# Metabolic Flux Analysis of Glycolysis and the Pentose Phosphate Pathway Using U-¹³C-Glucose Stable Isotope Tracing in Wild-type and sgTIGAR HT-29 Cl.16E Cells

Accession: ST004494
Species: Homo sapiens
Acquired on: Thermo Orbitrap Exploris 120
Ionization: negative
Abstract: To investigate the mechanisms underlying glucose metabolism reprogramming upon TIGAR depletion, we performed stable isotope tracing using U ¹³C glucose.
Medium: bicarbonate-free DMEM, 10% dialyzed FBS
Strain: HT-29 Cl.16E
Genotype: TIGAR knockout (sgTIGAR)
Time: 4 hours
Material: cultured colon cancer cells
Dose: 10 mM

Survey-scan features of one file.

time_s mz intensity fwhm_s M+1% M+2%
28 354.1088 3.2e5 2 - -
28 299.1417 2.9e5 2 - -
28 351.1342 2.8e5 2 - -
28 183.0047 1.1e6 1 - -
28 277.1445 7.8e5 2 20 -
28 313.2385 3.4e5 4 - -
28 227.1653 3.1e5 4 - -
28 273.6289 2.7e5 5 - -
28 182.0095 2.6e5 1 - -
28 630.3414 3.6e5 5 45 -
28 201.0243 2.4e5 4 - -
28 217.0175 2.0e5 1 - -
28 265.1575 1.7e5 2 - -
29 93.0094 1.1e6 1 - -
29 253.1234 2.3e5 2 - -
29 251.1653 2.2e5 2 - -
29 632.3574 1.9e5 5 - -
29 761.5818 9.7e5 5 45 -
29 162.9824 6.3e5 1 - -
29 534.3202 2.9e5 5 - -
29 582.3418 1.1e6 5 31 -
29 759.5658 6.9e5 5 43 -
29 135.0452 5.0e5 1 - -
29 309.1705 3.7e5 4 25 -
29 606.3414 3.4e5 5 - -
29 656.3575 2.2e5 5 - -
29 295.1340 2.2e5 2 - -
29 591.3415 2.0e5 5 - -
29 283.1915 1.8e5 5 - -
29 236.1054 1.8e6 2 14 -
29 273.1272 1.2e6 5 - -
29 221.1547 9.5e5 2 24 -
29 183.1390 4.6e5 4 - -
29 220.1468 2.2e5 2 - -
29 628.3259 2.0e5 6 41 -
29 469.3646 1.8e5 3 - -
29 255.1238 1.8e5 5 - -
30 169.1234 5.0e5 3 - -
30 733.5503 4.3e5 5 42 -
30 378.1533 2.4e5 2 - -
